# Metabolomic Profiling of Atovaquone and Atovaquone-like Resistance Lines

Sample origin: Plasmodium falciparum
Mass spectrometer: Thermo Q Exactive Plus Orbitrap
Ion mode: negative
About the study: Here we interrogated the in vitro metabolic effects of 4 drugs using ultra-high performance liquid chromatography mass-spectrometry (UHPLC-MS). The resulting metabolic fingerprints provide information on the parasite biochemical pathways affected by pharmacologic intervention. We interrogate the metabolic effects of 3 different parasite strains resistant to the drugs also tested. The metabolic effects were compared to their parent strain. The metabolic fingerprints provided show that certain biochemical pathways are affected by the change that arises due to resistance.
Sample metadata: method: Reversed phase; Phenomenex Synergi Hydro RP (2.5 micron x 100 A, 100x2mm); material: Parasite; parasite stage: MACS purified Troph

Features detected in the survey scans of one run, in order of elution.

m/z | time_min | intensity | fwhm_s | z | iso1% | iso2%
125.061 | 12.46 | 1.1e5 | 9 | - | - | -
227.104 | 12.47 | 1.8e5 | 6 | - | - | -
610.271 | 12.47 | 1.4e5 | 8 | 1 | 29 | -
209.004 | 12.47 | 9.6e4 | 29 | - | - | -
302.100 | 12.48 | 5.0e5 | 6 | 1 | 12 | -
373.307 | 12.48 | 3.6e5 | 28 | 1 | 21 | -
147.047 | 12.48 | 1.0e5 | 19 | - | - | -
474.184 | 12.49 | 2.4e5 | 6 | 1 | 20 | -
210.150 | 12.52 | 2.6e5 | 18 | - | - | -
345.276 | 12.54 | 1.6e5 | 29 | 1 | 20 | -
186.114 | 12.55 | 2.0e5 | 31 | - | - | -
357.276 | 12.55 | 2.0e5 | 24 | - | - | -
217.108 | 12.55 | 1.8e5 | 31 | - | - | -
234.135 | 12.55 | 1.7e5 | 34 | 1 | 12 | -
201.077 | 12.55 | 1.3e5 | 26 | - | - | -
127.040 | 12.55 | 1.3e5 | 26 | - | - | -
216.160 | 12.55 | 1.3e5 | 30 | - | - | -
202.988 | 12.56 | 2.7e5 | 31 | - | - | -
261.055 | 12.56 | 2.0e5 | 8 | 1 | 11 | -
191.073 | 12.56 | 1.6e5 | 11 | - | - | -
174.113 | 12.56 | 1.4e5 | 31 | - | - | -
173.129 | 12.56 | 1.1e5 | 31 | - | - | -
343.260 | 12.57 | 1.0e5 | 16 | - | - | -
299.006 | 12.58 | 4.8e5 | 28 | - | - | -
327.038 | 12.58 | 2.2e5 | 28 | 1 | 12 | -
259.203 | 12.58 | 1.8e5 | 17 | 1 | 14 | -
273.066 | 12.58 | 1.7e5 | 28 | - | - | -
305.023 | 12.58 | 1.5e5 | 28 | - | - | -
236.023 | 12.58 | 1.5e5 | 7 | - | - | -
259.005 | 12.58 | 1.2e5 | 6 | - | - | -
276.199 | 12.59 | 3.0e5 | 29 | 1 | 16 | 15
259.130 | 12.59 | 2.9e5 | 6 | 1 | 12 | -
174.041 | 12.59 | 2.0e5 | 7 | - | - | -
219.087 | 12.59 | 1.1e5 | 31 | - | - | -
332.147 | 12.59 | 1.0e5 | 5 | - | - | -
362.121 | 12.59 | 9.8e4 | 6 | - | - | -
251.051 | 12.60 | 3.5e5 | 30 | 1 | 10 | -
157.051 | 12.61 | 6.8e5 | 7 | 1 | 8 | -
147.066 | 12.61 | 4.8e5 | 16 | 1 | 6 | -
244.192 | 12.61 | 3.7e5 | 23 | - | - | -
230.176 | 12.61 | 3.1e5 | 26 | 1 | 14 | -
115.040 | 12.61 | 1.8e5 | 25 | - | - | -
135.045 | 12.61 | 1.2e5 | 26 | - | - | -
175.097 | 12.61 | 1.1e5 | 28 | - | - | -
161.045 | 12.62 | 2.2e5 | 5 | - | - | -
343.076 | 12.64 | 4.9e5 | 7 | 1 | 16 | -
161.046 | 12.65 | 3.4e5 | 11 | - | - | -
283.055 | 12.65 | 1.5e5 | 7 | - | - | -
359.041 | 12.65 | 1.4e5 | 7 | - | - | -
365.058 | 12.65 | 1.1e5 | 7 | - | - | -
262.070 | 12.65 | 1.1e5 | 5 | - | - | -
159.066 | 12.68 | 6.4e5 | 27 | 1 | 8 | 6
131.035 | 12.68 | 2.7e5 | 11 | - | - | -
186.077 | 12.68 | 1.1e5 | 14 | - | - | -
246.038 | 12.68 | 9.9e4 | 29 | - | - | -
228.124 | 12.72 | 1.0e5 | 14 | - | - | -
296.184 | 12.73 | 5.3e5 | 29 | - | - | -
227.090 | 12.73 | 4.0e5 | 11 | 1 | 10 | -
150.056 | 12.73 | 3.9e5 | 28 | - | - | -
243.062 | 12.73 | 3.7e5 | 6 | 1 | 9 | -
202.109 | 12.73 | 2.6e5 | 17 | - | - | -
112.040 | 12.73 | 2.0e5 | 10 | - | - | -
257.078 | 12.73 | 1.8e5 | 6 | - | - | -
262.130 | 12.73 | 1.5e5 | 21 | - | - | -
238.085 | 12.73 | 1.4e5 | 12 | - | - | -
199.059 | 12.73 | 1.3e5 | 17 | - | - | -
213.075 | 12.73 | 1.3e5 | 29 | - | - | -
292.096 | 12.73 | 1.3e5 | 8 | - | - | -
243.081 | 12.73 | 1.1e5 | 6 | - | - | -
372.171 | 12.73 | 9.8e4 | 29 | - | - | -
183.027 | 12.73 | 9.3e4 | 31 | - | - | -
194.043 | 12.73 | 9.3e4 | 9 | - | - | -
280.132 | 12.74 | 1.4e5 | 11 | 1 | 13 | 37
213.076 | 12.77 | 1.3e5 | 4 | - | - | -
227.017 | 12.79 | 2.5e5 | 4 | - | - | -
127.076 | 12.79 | 2.3e5 | 7 | - | - | -
242.982 | 12.79 | 2.1e5 | 4 | - | - | -
211.023 | 12.79 | 1.9e5 | 3 | - | - | -
248.999 | 12.79 | 1.7e5 | 4 | - | - | -
313.018 | 12.79 | 1.5e5 | 3 | - | - | -
175.061 | 12.79 | 1.2e5 | 44 | - | - | -
188.093 | 12.79 | 1.1e5 | 8 | - | - | -
244.939 | 12.81 | 1.5e5 | 3 | - | - | -
160.935 | 12.81 | 1.5e5 | 11 | - | - | -
293.114 | 12.82 | 9.5e4 | 7 | - | - | -
275.034 | 12.83 | 1.3e5 | 5 | - | - | -
376.136 | 12.84 | 5.9e5 | 6 | 1 | 14 | -
844.360 | 12.84 | 2.3e5 | 11 | - | - | -
634.130 | 12.85 | 3.0e5 | 12 | 1 | 14 | 10
316.060 | 12.86 | 1.8e5 | 11 | - | - | -
928.212 | 12.86 | 1.2e5 | 9 | 2 | 95 | -
349.027 | 12.86 | 1.2e5 | 11 | - | - | -
332.110 | 12.86 | 1.1e5 | 11 | 1 | 16 | -
417.199 | 12.88 | 3.6e5 | 7 | 1 | 21 | -
324.042 | 12.88 | 1.1e5 | 12 | - | - | -
630.118 | 12.89 | 1.3e5 | 10 | 1 | 28 | -
845.363 | 12.91 | 9.5e4 | 11 | - | - | -
246.062 | 12.92 | 3.3e5 | 7 | - | - | -
316.115 | 12.92 | 3.2e5 | 6 | 1 | 14 | -
649.091 | 12.92 | 1.8e5 | 14 | - | - | -
635.121 | 12.92 | 1.0e5 | 12 | - | - | -
613.151 | 12.93 | 4.7e5 | 5 | - | - | -
200.056 | 12.93 | 2.5e5 | 7 | 1 | 9 | -
158.082 | 12.94 | 2.8e5 | 23 | 1 | 9 | -
175.025 | 12.96 | 3.4e5 | 7 | 1 | 6 | -
151.061 | 12.96 | 2.3e5 | 7 | - | - | -
391.136 | 12.96 | 1.8e5 | 5 | 1 | 15 | -
281.112 | 12.96 | 1.5e5 | 7 | - | - | -
290.197 | 12.96 | 1.4e5 | 32 | - | - | -
358.055 | 12.97 | 1.4e5 | 8 | - | - | -
263.007 | 12.98 | 1.6e5 | 74 | - | - | -
127.040 | 12.98 | 9.3e4 | 28 | - | - | -
230.067 | 12.98 | 9.2e4 | 7 | - | - | -
655.109 | 12.99 | 9.7e4 | 10 | 1 | 23 | -
151.061 | 13.01 | 2.2e5 | 2 | - | - | -
228.051 | 13.01 | 1.4e5 | 6 | - | - | -
275.089 | 13.02 | 6.4e5 | 6 | 1 | 11 | -
360.049 | 13.02 | 1.7e5 | 7 | - | - | -
296.184 | 13.03 | 3.1e5 | 19 | 1 | 15 | -
160.935 | 13.03 | 2.6e5 | 37 | - | - | -
189.041 | 13.03 | 2.5e5 | 7 | - | - | -
286.239 | 13.03 | 2.4e5 | 9 | 1 | 19 | -
468.247 | 13.03 | 1.8e5 | 7 | 1 | 23 | -
203.093 | 13.03 | 1.1e5 | 31 | - | - | -
154.087 | 13.04 | 4.6e5 | 17 | 1 | 9 | -
408.109 | 13.04 | 2.3e5 | 7 | 1 | 16 | -
171.066 | 13.05 | 4.4e5 | 16 | 1 | 10 | -
147.030 | 13.05 | 2.1e5 | 8 | - | - | -
316.152 | 13.05 | 1.8e5 | 7 | 1 | 16 | -
219.087 | 13.05 | 1.0e5 | 31 | - | - | -
130.051 | 13.06 | 2.0e5 | 10 | - | - | -
376.044 | 13.06 | 1.5e5 | 7 | - | - | -
125.061 | 13.06 | 1.5e5 | 7 | - | - | -
373.173 | 13.07 | 2.3e5 | 6 | 1 | 16 | -
364.082 | 13.09 | 4.4e5 | 7 | - | - | -
163.025 | 13.09 | 1.6e5 | 7 | - | - | -
290.214 | 13.09 | 1.4e5 | 13 | - | - | -
265.083 | 13.10 | 7.2e5 | 6 | 1 | 14 | -
197.080 | 13.10 | 3.4e5 | 25 | - | - | -
244.155 | 13.10 | 2.9e5 | 19 | - | - | -
185.043 | 13.10 | 2.7e5 | 29 | 1 | 8 | -
473.135 | 13.10 | 2.7e5 | 6 | 1 | 17 | -
218.006 | 13.10 | 2.2e5 | 94 | - | - | -
204.124 | 13.10 | 1.7e5 | 61 | - | - | -
117.019 | 13.10 | 1.6e5 | 28 | - | - | -
310.200 | 13.10 | 1.6e5 | 12 | 1 | 17 | -
155.033 | 13.10 | 1.5e5 | 26 | - | - | -
273.066 | 13.10 | 1.5e5 | 26 | - | - | -
387.323 | 13.10 | 1.5e5 | 13 | 1 | 24 | -
470.226 | 13.10 | 1.1e5 | 7 | 1 | 18 | -
280.132 | 13.11 | 1.5e5 | 16 | 1 | 15 | 33
129.092 | 13.13 | 2.4e5 | 9 | - | - | -
327.038 | 13.15 | 1.9e5 | 25 | - | - | -
170.052 | 13.15 | 1.8e5 | 28 | - | - | -
165.056 | 13.15 | 1.0e5 | 9 | - | - | -
127.001 | 13.16 | 4.4e5 | 28 | - | - | -
194.095 | 13.16 | 2.1e5 | 26 | - | - | -
168.067 | 13.16 | 2.1e5 | 31 | 1 | 10 | -
568.139 | 13.17 | 1.1e5 | 7 | 1 | 21 | -
413.205 | 13.17 | 1.0e5 | 6 | 1 | 21 | -
202.988 | 13.18 | 2.1e5 | 31 | - | - | -
266.213 | 13.18 | 1.3e5 | 13 | - | - | -
155.035 | 13.18 | 9.5e4 | 10 | - | - | -
274.166 | 13.19 | 5.3e5 | 42 | - | - | -
223.020 | 13.19 | 4.8e5 | 27 | 1 | 8 | -
141.056 | 13.19 | 4.6e5 | 11 | 1 | 8 | -
242.213 | 13.19 | 3.3e5 | 12 | 1 | 15 | -
299.006 | 13.19 | 3.2e5 | 27 | 1 | 11 | -
251.051 | 13.19 | 2.9e5 | 26 | - | - | -
250.122 | 13.19 | 1.3e5 | 24 | - | - | -
181.098 | 13.19 | 1.0e5 | 18 | - | - | -
305.023 | 13.20 | 1.0e5 | 24 | - | - | -
157.051 | 13.23 | 7.3e5 | 7 | 1 | 8 | -
417.163 | 13.23 | 4.0e5 | 8 | 1 | 16 | -
175.098 | 13.23 | 1.8e5 | 22 | - | - | -
149.009 | 13.23 | 9.9e4 | 8 | - | - | -
270.171 | 13.23 | 9.6e4 | 12 | - | - | -
259.057 | 13.24 | 9.6e4 | 6 | - | - | -
187.061 | 13.25 | 3.0e5 | 31 | 1 | 10 | -
197.007 | 13.27 | 6.7e5 | 6 | 1 | 6 | -
219.124 | 13.27 | 2.9e5 | 48 | - | - | -
252.997 | 13.27 | 2.2e5 | 5 | - | - | -
273.073 | 13.27 | 1.1e5 | 6 | - | - | -
272.993 | 13.28 | 1.7e5 | 7 | - | - | -
217.016 | 13.28 | 1.5e5 | 7 | - | - | -
228.051 | 13.29 | 2.0e5 | 7 | - | - | -
303.952 | 13.29 | 1.0e5 | 10 | - | - | -
296.999 | 13.30 | 4.2e5 | 9 | 1 | 7 | -
139.040 | 13.30 | 3.0e5 | 7 | 1 | 8 | 8
151.061 | 13.30 | 2.3e5 | 150 | - | - | -
386.016 | 13.30 | 2.2e5 | 6 | - | - | -
186.077 | 13.30 | 2.1e5 | 7 | - | - | -
199.007 | 13.30 | 2.0e5 | 5 | - | - | -
201.041 | 13.30 | 1.8e5 | 8 | - | - | -
643.117 | 13.30 | 1.2e5 | 6 | 1 | 19 | -
215.056 | 13.31 | 1.2e5 | 11 | - | - | -
453.076 | 13.34 | 9.5e4 | 7 | - | - | -
443.125 | 13.35 | 5.3e5 | 7 | 1 | 18 | -
429.021 | 13.35 | 2.6e5 | 6 | 1 | 11 | -
213.075 | 13.35 | 1.8e5 | 9 | - | - | -
272.223 | 13.35 | 1.5e5 | 16 | 1 | 20 | -
516.231 | 13.35 | 1.4e5 | 6 | - | - | -
299.150 | 13.36 | 9.3e4 | 5 | - | - | -
247.074 | 13.37 | 2.1e5 | 6 | - | - | -
142.051 | 13.37 | 1.3e5 | 9 | - | - | -
257.103 | 13.37 | 1.1e5 | 6 | - | - | -
248.077 | 13.38 | 3.3e5 | 7 | 1 | 12 | -
435.119 | 13.38 | 1.7e5 | 7 | 1 | 20 | -
246.017 | 13.39 | 3.3e5 | 11 | 1 | 8 | -
199.001 | 13.40 | 1.1e5 | 4 | - | - | -
587.030 | 13.41 | 6.1e5 | 6 | 1 | 15 | 4
138.971 | 13.41 | 5.1e5 | 6 | - | - | -
248.023 | 13.41 | 3.1e5 | 6 | 1 | 12 | -
273.002 | 13.41 | 1.5e5 | 5 | - | - | -
216.160 | 13.41 | 9.2e4 | 40 | - | - | -
189.077 | 13.43 | 3.1e5 | 9 | 1 | 9 | -
274.981 | 13.44 | 6.1e5 | 5 | 1 | 6 | -
206.968 | 13.44 | 3.9e5 | 6 | - | - | -
524.982 | 13.44 | 3.8e5 | 5 | 1 | 9 | -
297.918 | 13.44 | 2.8e5 | 9 | - | - | -
751.042 | 13.44 | 2.1e5 | 5 | 1 | 28 | -
370.055 | 13.44 | 1.3e5 | 5 | - | - | -
232.984 | 13.44 | 1.2e5 | 5 | - | - | -
905.045 | 13.44 | 1.1e5 | 5 | 1 | 44 | -
254.103 | 13.44 | 1.1e5 | 7 | - | - | -
377.013 | 13.44 | 9.3e4 | 5 | - | - | -
284.911 | 13.45 | 6.8e5 | 5 | 1 | 12 | -
202.036 | 13.45 | 6.5e5 | 6 | 1 | 9 | -
159.066 | 13.45 | 5.7e5 | 36 | 1 | 9 | -
360.971 | 13.45 | 4.7e5 | 9 | 1 | 7 | -
212.978 | 13.45 | 3.7e5 | 6 | - | - | -
129.056 | 13.45 | 3.0e5 | 12 | - | - | -
210.982 | 13.45 | 2.5e5 | 6 | - | - | -
177.040 | 13.45 | 1.9e5 | 8 | - | - | -
161.009 | 13.45 | 1.8e5 | 7 | - | - | -
678.986 | 13.45 | 1.6e5 | 4 | - | - | -
343.140 | 13.45 | 1.3e5 | 7 | - | - | -
112.040 | 13.45 | 1.2e5 | 8 | - | - | -
182.997 | 13.45 | 1.2e5 | 6 | - | - | -
388.029 | 13.45 | 9.7e4 | 4 | - | - | -
792.068 | 13.45 | 9.5e4 | 5 | - | - | -
437.168 | 13.46 | 7.1e5 | 6 | 1 | 20 | -
333.111 | 13.46 | 3.8e5 | 7 | 1 | 18 | -
628.056 | 13.46 | 2.5e5 | 7 | 1 | 18 | -
282.953 | 13.46 | 2.3e5 | 5 | - | - | -
168.981 | 13.46 | 1.5e5 | 6 | - | - | -
418.039 | 13.48 | 1.1e5 | 4 | - | - | -
385.187 | 13.48 | 1.1e5 | 6 | - | - | -
308.978 | 13.49 | 5.0e5 | 11 | 1 | 5 | -
335.108 | 13.49 | 1.2e5 | 6 | - | - | -
186.114 | 13.50 | 2.2e5 | 69 | - | - | -
302.045 | 13.50 | 1.1e5 | 9 | - | - | -
928.062 | 13.50 | 9.5e4 | 5 | 1 | 21 | -
214.036 | 13.51 | 2.2e5 | 6 | - | - | -
423.152 | 13.51 | 1.1e5 | 7 | 1 | 19 | -
169.050 | 13.51 | 1.1e5 | 12 | - | - | -
390.116 | 13.51 | 1.1e5 | 8 | - | - | -
620.020 | 13.52 | 1.4e5 | 7 | - | - | -
241.012 | 13.52 | 1.4e5 | 7 | - | - | -
764.051 | 13.53 | 3.3e5 | 8 | 1 | 23 | 7
175.025 | 13.53 | 2.8e5 | 7 | - | - | -
125.061 | 13.53 | 1.4e5 | 9 | - | - | -
380.015 | 13.53 | 1.3e5 | 7 | - | - | -
367.019 | 13.53 | 1.2e5 | 7 | - | - | -
619.997 | 13.53 | 9.6e4 | 7 | - | - | -
198.905 | 13.53 | 9.5e4 | 11 | - | - | -
259.057 | 13.54 | 2.4e5 | 5 | - | - | -
198.077 | 13.54 | 1.4e5 | 8 | - | - | -
160.893 | 13.55 | 1.9e5 | 14 | - | - | -
204.904 | 13.55 | 1.5e5 | 14 | - | - | -
194.997 | 13.55 | 1.3e5 | 6 | - | - | -
161.894 | 13.55 | 1.1e5 | 11 | - | - | -
158.890 | 13.55 | 9.6e4 | 17 | - | - | -
162.893 | 13.56 | 2.8e5 | 14 | - | - | -
159.894 | 13.56 | 1.9e5 | 13 | - | - | -
156.895 | 13.56 | 1.9e5 | 12 | - | - | -
176.909 | 13.56 | 1.4e5 | 11 | - | - | -
173.909 | 13.56 | 1.1e5 | 9 | - | - | -
188.093 | 13.56 | 1.1e5 | 9 | - | - | -
201.904 | 13.56 | 1.0e5 | 11 | - | - | -
129.092 | 13.56 | 6.0e5 | 7 | 1 | 7 | -
289.068 | 13.56 | 5.1e5 | 6 | 1 | 12 | -
454.231 | 13.56 | 4.0e5 | 7 | 1 | 20 | -
250.973 | 13.56 | 3.7e5 | 8 | - | - | -
164.889 | 13.56 | 1.6e5 | 17 | - | - | -
161.890 | 13.56 | 1.1e5 | 15 | - | - | -
170.910 | 13.56 | 1.0e5 | 12 | - | - | -
198.992 | 13.57 | 3.0e5 | 8 | - | - | -
162.888 | 13.57 | 1.2e5 | 17 | - | - | -
164.895 | 13.57 | 1.2e5 | 12 | - | - | -
468.068 | 13.57 | 1.1e5 | 5 | - | - | -
174.908 | 13.57 | 1.1e5 | 14 | - | - | -
158.893 | 13.57 | 1.0e5 | 14 | - | - | -
202.903 | 13.57 | 9.8e4 | 11 | - | - | -
203.056 | 13.58 | 3.0e5 | 15 | 1 | 11 | -
197.043 | 13.58 | 1.2e5 | 7 | - | - | -
415.318 | 13.58 | 9.5e4 | 8 | - | - | -
588.075 | 13.59 | 5.2e5 | 6 | 1 | 18 | 5
136.077 | 13.59 | 3.5e5 | 14 | 1 | 11 | -
597.147 | 13.59 | 3.1e5 | 5 | 1 | 18 | -
228.051 | 13.60 | 7.1e5 | 7 | 1 | 8 | -
219.562 | 13.60 | 3.9e5 | 6 | 2 | 24 | -
416.060 | 13.60 | 3.3e5 | 6 | 1 | 14 | -
630.275 | 13.60 | 3.1e5 | 6 | 1 | 30 | -
545.139 | 13.60 | 2.3e5 | 5 | 1 | 20 | -
263.009 | 13.60 | 1.9e5 | 5 | - | - | -
268.044 | 13.60 | 1.4e5 | 5 | - | - | -
424.977 | 13.60 | 1.2e5 | 5 | - | - | -
205.072 | 13.60 | 1.1e5 | 9 | - | - | -
702.073 | 13.60 | 9.2e4 | 5 | - | - | -
493.131 | 13.61 | 1.8e5 | 5 | 1 | 21 | -
418.006 | 13.61 | 1.0e5 | 5 | - | - | -
172.134 | 13.61 | 9.3e4 | 22 | - | - | -
566.124 | 13.62 | 1.5e5 | 8 | - | - | -
274.054 | 13.62 | 1.1e5 | 6 | - | - | -
345.987 | 13.62 | 1.1e5 | 7 | - | - | -
184.976 | 13.62 | 9.3e4 | 4 | - | - | -
418.019 | 13.64 | 9.2e4 | 5 | - | - | -
266.958 | 13.65 | 4.9e5 | 4 | - | - | -
202.109 | 13.65 | 4.2e5 | 11 | 1 | 9 | -
840.037 | 13.65 | 1.8e5 | 5 | 1 | 20 | -
210.992 | 13.65 | 1.2e5 | 7 | - | - | -
184.976 | 13.65 | 1.0e5 | 4 | - | - | -
500.963 | 13.66 | 6.9e5 | 5 | 1 | 8 | -
414.045 | 13.66 | 2.6e5 | 5 | 1 | 12 | -
282.953 | 13.66 | 2.6e5 | 7 | - | - | -
165.019 | 13.66 | 1.8e5 | 7 | - | - | -
538.100 | 13.66 | 1.1e5 | 5 | - | - | -
333.094 | 13.66 | 9.4e4 | 7 | - | - | -
348.185 | 13.67 | 3.2e5 | 7 | 1 | 15 | -
401.051 | 13.67 | 2.2e5 | 6 | - | - | -
539.985 | 13.67 | 2.1e5 | 6 | - | - | -
120.994 | 13.67 | 2.0e5 | 7 | - | - | -
436.956 | 13.68 | 4.5e5 | 6 | 1 | 6 | -
196.885 | 13.68 | 3.4e5 | 7 | - | - | -
337.104 | 13.68 | 1.5e5 | 7 | - | - | -
139.971 | 13.68 | 1.1e5 | 7 | - | - | -
140.967 | 13.69 | 4.6e5 | 7 | - | - | -
254.949 | 13.69 | 3.1e5 | 8 | - | - | -
314.877 | 13.69 | 3.0e5 | 5 | - | - | -
292.895 | 13.69 | 2.6e5 | 5 | - | - | -
195.927 | 13.69 | 2.1e5 | 5 | - | - | -
142.963 | 13.69 | 1.5e5 | 7 | - | - | -
218.905 | 13.69 | 1.2e5 | 7 | - | - | -
176.917 | 13.69 | 1.2e5 | 5 | - | - | -
332.190 | 13.69 | 1.1e5 | 10 | - | - | -
178.963 | 13.70 | 6.2e5 | 10 | - | - | -
176.926 | 13.70 | 2.2e5 | 6 | - | - | -
479.040 | 13.70 | 2.1e5 | 5 | - | - | -
259.839 | 13.70 | 1.7e5 | 7 | - | - | -
145.014 | 13.70 | 1.4e5 | 8 | - | - | -
176.936 | 13.70 | 1.2e5 | 26 | - | - | -
229.002 | 13.70 | 1.1e5 | 9 | - | - | -
334.958 | 13.70 | 1.0e5 | 7 | - | - | -
336.859 | 13.72 | 1.1e5 | 8 | - | - | -
402.046 | 13.73 | 4.4e5 | 5 | 1 | 11 | -
141.056 | 13.73 | 3.9e5 | 12 | 1 | 8 | -
273.073 | 13.73 | 2.2e5 | 10 | 1 | 11 | -
415.067 | 13.73 | 1.8e5 | 6 | - | - | -
284.223 | 13.73 | 1.1e5 | 14 | - | - | -
305.082 | 13.73 | 9.7e4 | 7 | - | - | -
317.099 | 13.74 | 3.2e5 | 8 | 1 | 14 | -
266.900 | 13.74 | 1.3e5 | 8 | - | - | -
200.945 | 13.74 | 1.3e5 | 14 | - | - | -
200.986 | 13.75 | 1.3e5 | 7 | - | - | -
171.066 | 13.76 | 7.4e5 | 8 | 1 | 9 | -
299.234 | 13.76 | 4.1e5 | 34 | 1 | 19 | -
208.062 | 13.76 | 3.5e5 | 7 | 1 | 10 | -
558.065 | 13.76 | 3.1e5 | 7 | 1 | 17 | -
411.083 | 13.76 | 2.5e5 | 7 | 1 | 15 | -
215.093 | 13.76 | 2.4e5 | 12 | - | - | -
334.072 | 13.76 | 1.0e5 | 8 | - | - | -
174.113 | 13.77 | 1.6e5 | 25 | - | - | -
199.098 | 13.78 | 2.0e5 | 8 | - | - | -
156.067 | 13.79 | 3.1e5 | 8 | - | - | -
373.307 | 13.80 | 2.8e5 | 14 | 1 | 22 | -
276.199 | 13.81 | 3.0e5 | 11 | 1 | 13 | 12
168.981 | 13.81 | 1.8e5 | 7 | - | - | -
163.040 | 13.81 | 1.4e5 | 7 | - | - | -
138.056 | 13.81 | 1.3e5 | 8 | - | - | -
255.085 | 13.81 | 1.2e5 | 9 | - | - | -
185.082 | 13.82 | 3.7e5 | 58 | 1 | 12 | -
296.184 | 13.83 | 4.1e5 | 8 | - | - | -
237.074 | 13.83 | 2.4e5 | 8 | 1 | 10 | -
289.068 | 13.84 | 4.5e5 | 6 | 1 | 13 | -
211.098 | 13.86 | 1.4e5 | 8 | - | - | -
287.089 | 13.86 | 1.0e5 | 7 | - | - | -
363.120 | 13.87 | 1.4e5 | 6 | 1 | 25 | -
298.970 | 13.90 | 5.3e5 | 6 | 1 | 6 | -
523.990 | 13.90 | 4.5e5 | 6 | 1 | 11 | -
138.985 | 13.90 | 3.3e5 | 5 | - | - | -
374.956 | 13.90 | 3.2e5 | 5 | - | - | -
189.094 | 13.90 | 3.1e5 | 14 | 1 | 9 | -
554.984 | 13.90 | 3.1e5 | 4 | 1 | 11 | -
304.213 | 13.90 | 2.4e5 | 9 | 1 | 19 | -
313.130 | 13.90 | 2.3e5 | 6 | 1 | 14 | -
274.057 | 13.90 | 1.9e5 | 6 | - | - | -
290.197 | 13.90 | 1.7e5 | 21 | 1 | 20 | -
373.151 | 13.90 | 1.6e5 | 6 | - | - | -
213.075 | 13.90 | 1.5e5 | 22 | - | - | -
